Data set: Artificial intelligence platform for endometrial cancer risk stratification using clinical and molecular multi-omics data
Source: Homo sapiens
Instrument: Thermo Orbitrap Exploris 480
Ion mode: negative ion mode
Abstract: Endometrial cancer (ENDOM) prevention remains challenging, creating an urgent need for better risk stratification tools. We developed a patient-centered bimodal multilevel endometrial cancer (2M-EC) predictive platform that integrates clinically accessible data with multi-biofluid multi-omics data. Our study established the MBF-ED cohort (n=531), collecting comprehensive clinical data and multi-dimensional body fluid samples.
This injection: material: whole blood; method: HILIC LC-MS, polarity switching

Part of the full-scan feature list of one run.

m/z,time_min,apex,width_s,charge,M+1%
199.805,4.06,8.2e6,7,-,-
71.014,4.06,7.3e6,9,-,-
241.119,4.06,2.1e6,11,-,-
223.016,4.06,1.7e6,9,-,-
148.991,4.06,1.3e6,11,-,-
191.038,4.06,8.2e5,8,-,-
187.049,4.06,6.4e5,6,-,-
219.845,4.07,6.3e5,3,-,-
116.072,4.08,6.0e5,7,-,-
298.990,4.09,1.5e6,17,-,-
72.017,4.09,5.8e5,5,-,-
186.046,4.11,8.0e6,10,-,-
222.011,4.11,2.4e6,10,-,-
526.248,4.11,1.1e6,9,-,-
115.021,4.11,5.8e5,10,-,-
327.218,4.11,5.0e5,4,-,-
130.051,4.12,1.1e6,6,-,-
462.177,4.12,9.3e5,5,-,-
593.478,4.12,5.5e5,7,-,-
163.061,4.14,5.7e5,23,-,-
100.023,4.14,4.9e5,5,-,-
227.202,4.15,5.6e5,31,-,-
554.346,4.16,9.6e5,14,1,33
262.620,4.16,8.7e5,8,-,-
307.048,4.17,1.2e6,6,-,-
341.037,4.17,5.0e5,5,-,-
615.102,4.18,1.4e6,6,1,25
171.027,4.18,1.2e6,28,-,-
485.327,4.18,1.1e6,13,-,-
323.187,4.18,7.9e5,11,-,-
283.192,4.18,5.5e5,12,-,-
584.259,4.18,4.8e5,6,-,-
91.029,4.19,5.3e6,9,-,-
129.019,4.19,1.4e6,3,-,-
686.331,4.19,7.7e5,6,1,47
637.085,4.19,7.3e5,6,1,43
255.114,4.19,6.4e5,7,-,-
132.900,4.19,4.9e5,28,-,-
662.331,4.20,9.8e5,7,-,-
223.082,4.20,6.3e5,27,-,-
